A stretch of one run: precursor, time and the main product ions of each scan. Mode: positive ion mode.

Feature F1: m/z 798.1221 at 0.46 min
(130.0641 321);(132.0806 306);(160.0763 8950);(161.0781 1288);(177.1020 10000);(178.1057 1450);(622.0334 733)

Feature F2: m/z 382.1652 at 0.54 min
(84.9597 843);(138.0237 516);(156.0329 1752);(174.0466 516);(182.0793 310);(184.0289 8477);(202.0392 10000);(203.0417 590);(220.0504 3889);(221.0537 410);(283.0990 1179)

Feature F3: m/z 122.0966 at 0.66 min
(77.0387 4695);(78.0421 319);(79.0547 3379);(80.0569 512);(95.0490 1552);(103.0540 7529);(104.0580 977);(105.0448 2347);(105.0702 10000);(106.0735 1058)

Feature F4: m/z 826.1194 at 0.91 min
(146.0590 397);(188.0707 3210);(189.0713 444);(205.0970 2104);(622.0297 10000);(623.0327 1622)

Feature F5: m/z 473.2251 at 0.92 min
(116.0701 2188);(122.0637 354);(161.0702 370);(195.0763 5400);(196.0820 945);(201.1246 366);(223.0715 10000);(224.0747 1440);(225.0743 640);(294.1420 2191);(322.1407 1379)

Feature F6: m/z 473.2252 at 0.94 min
(116.0706 1942);(166.0495 305);(195.0768 6973);(196.0800 656);(223.0719 10000);(224.0760 1276);(232.1419 353);(294.1458 941);(322.1386 847)

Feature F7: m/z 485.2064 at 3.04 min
(70.0678 462);(110.0723 623);(111.0962 451);(116.0713 1730);(136.0749 465);(166.0475 426);(195.0766 6235);(196.0826 1088);(223.0710 10000);(224.0770 1367);(230.1111 422);(232.1458 720);(294.1437 1192);(322.1391 1060)

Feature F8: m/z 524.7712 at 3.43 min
(86.0957 1263);(101.0709 1666);(110.0739 626);(120.0825 771);(157.0968 1498);(185.1701 593);(187.1088 10000);(188.1091 715);(197.1342 1157);(205.1006 2371);(215.1389 1062);(216.0997 1017);(285.1210 693);(499.2455 715)

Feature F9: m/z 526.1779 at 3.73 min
(369.1781 367);(387.1855 886);(405.1970 622);(423.2046 597);(485.1512 4834);(486.1539 1046);(487.1528 426);(503.1627 10000);(504.1661 2539);(505.1620 879);(521.1715 472)

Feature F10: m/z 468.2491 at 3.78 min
(180.1027 310);(212.1318 322);(271.1445 305);(285.1612 1848);(286.1649 378);(343.1660 1676);(344.1730 10000);(345.1767 2488);(468.2482 916)

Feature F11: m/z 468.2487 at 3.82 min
(271.1434 324);(285.1599 1730);(286.1640 384);(343.1662 1597);(344.1734 10000);(345.1768 2330);(346.1808 368);(468.2469 823)

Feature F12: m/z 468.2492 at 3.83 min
(225.1400 329);(271.1438 436);(285.1602 2256);(286.1636 401);(343.1645 1635);(344.1734 10000);(345.1758 2400);(468.2488 633)

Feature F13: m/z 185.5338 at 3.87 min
(84.9610 956);(118.0423 1039);(133.0110 685);(137.0238 651);(147.0080 2472);(152.0602 1523);(153.0695 665);(156.0143 1627);(165.0219 6851);(174.0255 10000);(181.0661 1959);(183.0308 1412)

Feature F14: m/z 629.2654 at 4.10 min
(343.1666 4216);(344.1720 1113);(381.1128 3584);(382.1132 802);(399.1247 7197);(400.1280 2341);(462.2075 989);(505.1862 1953);(506.1977 10000);(507.2005 3267);(524.2083 1772);(591.3278 1837);(622.0289 1242);(629.2665 9390)

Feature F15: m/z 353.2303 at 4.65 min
(93.0696 1234);(107.0859 1321);(117.0708 798);(119.0837 1113);(133.1010 1334);(143.0847 1354);(145.1045 1300);(147.1164 892);(159.1169 1796);(185.1300 872);(203.1400 1019);(213.1602 1300);(351.2126 1106);(353.2285 10000)

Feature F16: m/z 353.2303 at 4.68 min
(81.0725 537);(83.0859 680);(93.0690 676);(105.0706 598);(107.0868 823);(117.0705 963);(119.0847 750);(145.1032 1102);(147.1172 975);(149.1316 533);(159.1188 721);(171.1162 660);(351.1835 803);(353.2292 10000)

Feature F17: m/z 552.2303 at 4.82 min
(184.0731 2207);(393.2124 2291);(395.2258 6318);(396.2305 1459);(411.2225 3508);(412.2245 1366);(413.2378 10000);(414.2407 1846);(429.2249 1489);(431.2427 2729);(493.1932 8818);(494.1997 2322);(511.2040 6206);(512.2057 1862)

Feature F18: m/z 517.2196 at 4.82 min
(142.9388 10000);(144.9344 1127);(162.1144 1626);(170.0988 570);(188.0707 710);(351.1859 518);(397.2764 659);(515.3326 615)

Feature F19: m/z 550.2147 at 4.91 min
(184.0746 1277);(393.2128 709);(411.2170 3096);(412.2228 745);(429.2312 3137);(430.2296 1188);(447.2430 8457);(448.2489 2313);(509.1877 5127);(510.1936 1433);(527.1979 10000);(528.1996 3174);(545.2094 2668);(546.2094 677)

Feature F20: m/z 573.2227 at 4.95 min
(166.0869 2712);(167.0928 321);(180.1039 336);(283.0604 1570);(284.0626 488);(448.1383 10000);(449.1433 2362);(450.1501 1016);(573.2173 311)

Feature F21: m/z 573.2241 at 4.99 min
(166.0865 1682);(182.0777 341);(283.0599 1206);(284.0648 677);(291.1682 587);(420.1396 385);(430.1274 656);(448.1384 10000);(449.1403 2404);(450.1501 668)

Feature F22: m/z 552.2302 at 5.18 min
(395.2274 7910);(396.2307 1997);(413.2372 9824);(414.2426 2179);(431.2488 4324);(432.2531 958);(493.1930 10000);(494.1940 2407);(495.1971 1278);(511.2037 9390);(512.2065 3193);(513.2077 911);(529.2141 4495);(530.2181 1477)

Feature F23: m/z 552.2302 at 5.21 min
(357.2792 1420);(395.2261 8940);(396.2305 2246);(413.2368 10000);(414.2397 2827);(431.2464 4775);(493.1931 7944);(494.1949 2498);(511.2038 9756);(512.2068 3296);(529.2141 8613);(530.2168 3132);(531.2237 1006);(547.2269 2170)

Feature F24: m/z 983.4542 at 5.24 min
(357.2798 1576);(397.2722 8564);(398.2757 2379);(511.2069 1531);(517.2196 1127);(529.2149 3281);(530.2175 1194);(531.2168 580);(547.2223 1375);(787.5158 1153);(788.5188 769);(885.4857 10000);(886.4921 4607);(887.4915 2256)

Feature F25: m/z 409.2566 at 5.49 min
(93.0678 362);(133.1015 447);(147.1165 362);(249.0621 372);(289.1099 437);(327.2605 414);(351.1826 461);(351.2172 376);(355.2644 513);(357.2834 423);(407.2548 480);(409.2552 10000)

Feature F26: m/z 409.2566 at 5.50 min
(79.0548 682);(133.1007 657);(147.1165 527);(149.1320 515);(225.0794 632);(289.1096 663);(349.1712 1190);(409.2563 10000)

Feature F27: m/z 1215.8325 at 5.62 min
(435.2431 314);(819.5120 1316);(820.5122 1350);(821.5230 10000);(822.5270 6592);(823.5385 9351);(824.5439 4082);(825.5407 1559);(826.5412 356);(827.5425 317)

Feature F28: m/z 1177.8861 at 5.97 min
(339.2690 835);(357.2798 10000);(358.2829 3728);(359.2859 498);(375.2899 2681);(376.2934 710);(393.3004 318);(767.5823 431);(785.5930 2229);(786.5967 1217);(787.5995 328)

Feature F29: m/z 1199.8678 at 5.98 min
(415.2827 10000);(416.2861 2671);(417.2900 442);(433.2932 1371);(434.2971 380);(807.5745 1910);(808.5779 1060)

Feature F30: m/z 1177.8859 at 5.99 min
(339.2689 770);(357.2796 10000);(358.2827 3352);(359.2856 420);(375.2897 2263);(376.2933 614);(767.5819 362);(785.5927 1858);(786.5955 1013)

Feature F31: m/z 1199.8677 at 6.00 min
(413.2665 738);(415.2824 10000);(416.2859 2671);(417.2892 393);(433.2929 1370);(434.2962 338);(807.5742 1819);(808.5777 938)

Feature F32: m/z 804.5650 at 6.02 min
(355.2631 345);(357.2796 2957);(358.2828 760);(413.2665 9141);(414.2699 2106);(415.2823 10000);(416.2866 1648);(433.2924 1305);(608.4188 326)

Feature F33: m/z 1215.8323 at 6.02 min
(429.2367 381);(431.2526 552);(435.2494 407);(447.2393 398);(449.2590 444);(467.2741 337);(819.5081 415);(820.5189 396);(821.5242 5132);(822.5271 2712);(823.5400 10000);(824.5434 5181);(825.5448 1398);(827.5356 313)

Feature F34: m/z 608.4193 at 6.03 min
(215.1808 979);(357.2797 10000);(358.2821 1980);(410.2583 2113);(410.7611 1315);(411.2644 997);(429.2334 3176);(430.2370 1073);(431.2482 2742);(432.2500 889);(447.2437 5396);(448.2434 1113);(449.2584 3433);(465.2545 1554)

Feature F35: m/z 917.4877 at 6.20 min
(109.0293 196);(917.4897 10000)

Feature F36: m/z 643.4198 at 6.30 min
(331.1876 501);(333.1264 629);(333.2058 10000);(334.2080 1696);(335.2256 822);(337.2360 1233)

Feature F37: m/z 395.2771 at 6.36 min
(85.0310 488);(97.1012 442);(107.0503 494);(211.0605 448);(325.1720 779);(343.1833 523);(353.1895 453);(379.3138 1273);(395.2771 10000)

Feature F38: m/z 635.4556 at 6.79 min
(243.0920 594);(261.1037 649);(319.1949 941);(334.1778 372);(337.2059 6577);(338.2103 1131);(339.1924 880);(341.2057 826);(351.1865 368);(355.2159 10000);(356.2195 1864);(357.2191 359);(373.2235 836);(635.4551 414)

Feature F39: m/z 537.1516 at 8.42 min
(73.0472 1554);(207.0320 1818);(223.0655 6206);(224.0620 1516);(225.0436 4773);(267.0015 3562);(285.0096 7886);(286.0135 2551);(299.0620 5742);(301.0594 1456);(355.0703 10000);(356.0723 3870);(357.0648 1741);(371.1001 1456)

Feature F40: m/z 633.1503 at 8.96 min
(223.0639 822);(225.0443 430);(227.0401 327);(268.9991 385);(285.0103 553);(299.0655 457);(300.0633 423);(301.0616 374);(355.0703 742);(356.0733 805);(357.0675 1224);(358.0670 560);(361.0269 444);(633.1498 10000)

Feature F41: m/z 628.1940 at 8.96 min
(223.0637 4846);(225.0432 1863);(266.9980 1205);(281.0503 1461);(285.0103 3245);(297.0813 1049);(299.0624 3381);(300.0647 1190);(355.0704 10000);(356.0710 3682);(357.0676 1982);(359.0290 1848);(371.1003 2278);(429.0894 1192)

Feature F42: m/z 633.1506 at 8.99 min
(223.0633 587);(224.0663 504);(225.0569 755);(283.0499 433);(285.0105 397);(287.0072 481);(301.0616 441);(355.0698 729);(356.0710 765);(357.0683 2084);(358.0685 574);(361.0259 435);(373.0970 534);(633.1505 10000)

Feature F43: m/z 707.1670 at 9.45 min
(223.0637 413);(224.0666 342);(287.0063 316);(299.0616 354);(301.0593 312);(355.0695 775);(356.0685 760);(357.0726 724);(358.0653 338);(359.0262 312);(361.0272 523);(373.0971 470);(431.0880 396);(707.1698 10000)

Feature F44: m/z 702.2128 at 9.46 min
(223.0643 3931);(224.0665 1235);(281.0516 1807);(285.0093 2108);(299.0613 3555);(300.0654 1636);(341.0167 1951);(355.0688 10000);(356.0706 3940);(357.0681 2561);(359.0293 3989);(371.1006 2223);(372.1017 1476);(429.0897 2605)

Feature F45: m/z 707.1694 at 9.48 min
(73.0486 242);(223.0646 413);(224.0650 231);(225.0610 264);(285.0097 324);(286.0101 317);(299.0625 365);(301.0619 263);(355.0706 741);(356.0712 642);(357.0687 1137);(361.0265 378);(373.0969 300);(707.1678 10000)

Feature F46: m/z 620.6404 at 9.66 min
(289.9420 541);(331.9542 853);(351.9606 605);(393.9700 1808);(413.9761 1132);(415.9738 1385);(455.9869 1759);(457.9843 495);(475.9939 2269);(477.9898 3657);(478.9903 604);(540.0067 10000);(541.0122 1132);(558.0172 2739)

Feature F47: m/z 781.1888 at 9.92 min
(223.0624 921);(225.0440 469);(285.0096 517);(299.0621 785);(300.0636 466);(355.0703 1541);(356.0697 1018);(357.0675 1306);(358.0697 732);(359.0300 582);(360.0314 528);(361.0268 589);(431.0902 546);(781.1882 10000)

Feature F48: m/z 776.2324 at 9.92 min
(223.0633 3450);(281.0509 1832);(285.0105 1908);(297.0823 1350);(299.0618 4231);(341.0191 1709);(355.0695 10000);(356.0712 3438);(357.0689 2401);(359.0298 3604);(360.0303 1223);(371.1011 3508);(429.0892 2186);(430.0905 1192)

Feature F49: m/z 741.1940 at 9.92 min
(147.0651 1666);(149.0449 4302);(167.0552 3132);(225.0426 2329);(239.0955 2961);(281.0508 5640);(299.0616 10000);(300.0618 3374);(341.0183 2825);(355.0702 2185);(359.0283 4868);(360.0290 1866);(415.0366 3142);(416.0379 1698)

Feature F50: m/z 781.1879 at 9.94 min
(223.0642 712);(224.0632 591);(285.0099 796);(299.0635 1198);(300.0614 506);(301.0605 723);(355.0690 1919);(356.0714 1637);(357.0699 1885);(360.0304 557);(361.0280 624);(371.1000 583);(431.0858 500);(781.1870 10000)

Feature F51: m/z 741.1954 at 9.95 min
(147.0645 1616);(149.0453 3352);(167.0556 2769);(221.0842 1857);(225.0430 2388);(239.0962 2520);(281.0513 5146);(299.0620 10000);(300.0623 2480);(341.0172 2031);(355.0691 1959);(359.0281 5518);(360.0277 2018);(415.0383 3171)

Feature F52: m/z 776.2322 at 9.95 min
(223.0639 3220);(281.0504 1449);(285.0089 2549);(299.0616 4985);(341.0171 2524);(355.0706 10000);(356.0712 3962);(357.0682 2578);(359.0298 3989);(360.0322 1466);(371.1015 3738);(372.1042 1351);(429.0887 2499);(430.0882 1085)

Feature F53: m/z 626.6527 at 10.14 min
(190.9007 456);(223.0625 370);(355.0677 463);(478.9952 325);(540.0093 406);(541.0078 1627);(542.0121 561);(559.0121 563);(622.0258 421);(623.0324 10000);(624.0336 6890);(625.0361 753)

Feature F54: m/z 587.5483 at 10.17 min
(191.9001 527);(353.1535 547);(558.0173 2710);(587.5448 10000)

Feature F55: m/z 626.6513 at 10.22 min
(190.9010 1337);(331.9554 641);(355.0699 1081);(393.9732 458);(476.9990 822);(478.9905 928);(541.0106 1283);(542.0135 898);(559.0197 569);(560.0158 527);(622.0273 512);(623.0317 10000);(624.0327 8398);(625.0443 1154)

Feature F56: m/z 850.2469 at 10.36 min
(223.0642 2279);(281.0514 1316);(285.0127 1130);(299.0619 2710);(300.0611 986);(355.0695 10000);(356.0697 2976);(357.0668 1515);(359.0302 2505);(371.1007 4939);(372.1038 1232);(429.0923 2197);(430.0905 1229);(445.1182 1109)

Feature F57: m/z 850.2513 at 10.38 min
(223.0643 2100);(281.0521 1183);(285.0111 1895);(299.0624 2983);(341.0178 1414);(355.0705 10000);(356.0711 3999);(357.0689 1958);(359.0291 3081);(360.0298 953);(371.1013 3655);(372.1011 1379);(429.0896 2083);(445.1198 1148)

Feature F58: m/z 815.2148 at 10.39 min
(149.0454 2153);(167.0565 1595);(221.0841 2327);(225.0421 1486);(239.0959 3857);(281.0508 2319);(285.0091 1683);(299.0614 4729);(300.0612 1039);(355.0698 10000);(356.0693 3645);(357.0706 2220);(359.0280 2452);(415.0405 1436)

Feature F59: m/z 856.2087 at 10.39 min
(223.0663 1566);(299.0621 2094);(301.0614 1186);(355.0713 3502);(356.0734 3093);(357.0681 4481);(358.0673 1679);(359.0279 1497);(360.0315 1371);(371.1012 1456);(372.1040 1556);(373.0991 1785);(431.0851 1638);(856.2073 10000)

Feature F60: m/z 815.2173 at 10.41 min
(149.0440 1755);(167.0567 1688);(221.0838 2612);(225.0438 1338);(239.0936 4187);(267.0002 1355);(281.0516 2639);(285.0114 1860);(299.0610 5859);(300.0605 1432);(355.0705 10000);(356.0696 3167);(357.0646 1587);(359.0307 2394)

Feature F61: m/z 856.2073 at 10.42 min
(190.9015 1686);(225.0422 1175);(287.0079 1245);(299.0597 2301);(301.0577 2113);(355.0709 3611);(356.0707 4162);(357.0673 4238);(358.0650 2049);(359.0338 1350);(371.0973 1154);(372.0990 1182);(373.0959 1783);(856.2090 10000)

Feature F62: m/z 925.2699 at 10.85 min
(223.0635 1573);(281.0520 1238);(285.0097 1209);(299.0623 2615);(341.0165 962);(355.0701 10000);(356.0718 2869);(357.0689 2180);(359.0295 2673);(371.1019 3914);(372.1031 941);(429.0892 2996);(430.0862 1445);(445.1202 1409)

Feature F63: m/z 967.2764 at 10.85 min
(149.0449 1407);(239.0955 1573);(299.0629 2766);(341.0164 1936);(355.0703 10000);(356.0713 3967);(357.0696 2703);(359.0295 3972);(371.1003 3750);(372.1034 1855);(429.0904 5522);(430.0927 2064);(431.0895 1757);(445.1204 2524)

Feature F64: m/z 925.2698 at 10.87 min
(223.0637 2354);(281.0511 1531);(285.0085 1660);(299.0624 2932);(341.0184 1597);(355.0700 10000);(356.0717 3936);(357.0677 2209);(359.0287 3457);(360.0283 1281);(371.1004 4353);(372.1043 1689);(429.0894 3667);(445.1218 1647)

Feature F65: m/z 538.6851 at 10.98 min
(281.2946 1703);(282.2794 10000);(283.2818 2296);(285.0107 975);(299.3056 2424);(318.7963 1664);(336.8031 1272);(337.8079 727);(354.8149 1004);(355.0683 961);(363.7924 1683);(381.8045 1124);(408.7914 1908);(426.7966 1129)

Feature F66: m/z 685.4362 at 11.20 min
(190.9022 56);(685.4368 10000)

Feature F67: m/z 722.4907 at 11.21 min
(439.2045 484);(495.2664 2810);(496.2686 901);(551.3300 3154);(552.3317 1528);(607.3917 3228);(608.3930 1411);(663.4546 2177);(664.4547 1146);(685.4357 10000);(686.4404 2966)

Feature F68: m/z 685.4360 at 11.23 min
(190.9027 56);(685.4365 10000)

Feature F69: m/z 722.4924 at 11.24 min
(439.2008 875);(495.2649 2668);(496.2683 737);(551.3297 3770);(552.3338 1220);(607.3922 3030);(608.3947 1092);(609.3981 396);(663.4555 1377);(664.4570 663);(685.4375 10000);(686.4431 3369);(687.4462 379)

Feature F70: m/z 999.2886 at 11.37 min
(223.0639 1793);(281.0547 1782);(299.0628 2786);(341.0157 1976);(355.0700 10000);(356.0722 3652);(357.0702 1982);(359.0274 1622);(371.0986 4648);(372.1028 1722);(373.0974 1681);(429.0865 3777);(445.1231 2849);(446.1225 1581)

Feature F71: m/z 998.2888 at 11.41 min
(281.0535 1272);(297.0845 1228);(299.0600 2974);(341.0264 1582);(355.0707 10000);(356.0703 3782);(357.0692 1875);(359.0283 4326);(360.0309 1125);(371.0995 4792);(372.1041 1864);(429.0856 5195);(430.0845 1266);(445.1168 2484)

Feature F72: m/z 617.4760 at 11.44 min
(393.9705 1205);(413.9746 789);(415.9751 485);(455.9822 702);(457.9769 496);(475.9911 1733);(477.9893 1454);(540.0063 4338);(558.0154 1689);(559.5179 10000);(560.5239 4978);(561.5147 803);(615.5620 478);(615.5986 666)

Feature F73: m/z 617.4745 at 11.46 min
(351.9616 484);(393.9683 974);(413.9807 376);(415.9734 356);(455.9934 801);(457.9851 371);(475.9908 1135);(477.9929 1163);(540.0077 3386);(558.0139 912);(559.5176 10000);(560.5199 3508);(561.5259 506);(615.5748 428)

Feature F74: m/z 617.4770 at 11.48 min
(311.9496 562);(331.9560 569);(393.9696 870);(413.9796 895);(415.9685 623);(455.9860 483);(475.9966 662);(477.9926 1833);(540.0075 4307);(558.0172 1522);(559.5162 10000);(560.5200 5293);(561.5298 684);(615.5748 1354)

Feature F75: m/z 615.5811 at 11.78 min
(80.9485 229);(615.5813 10000)

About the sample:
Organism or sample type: Acinonyx jubatus
Instrument: maXis
Extract: 50% methanol
Treatment: beef-only diet
Material: feces
Method: C18 UHPLC, maXis Q-TOF, positive mode
Dataset: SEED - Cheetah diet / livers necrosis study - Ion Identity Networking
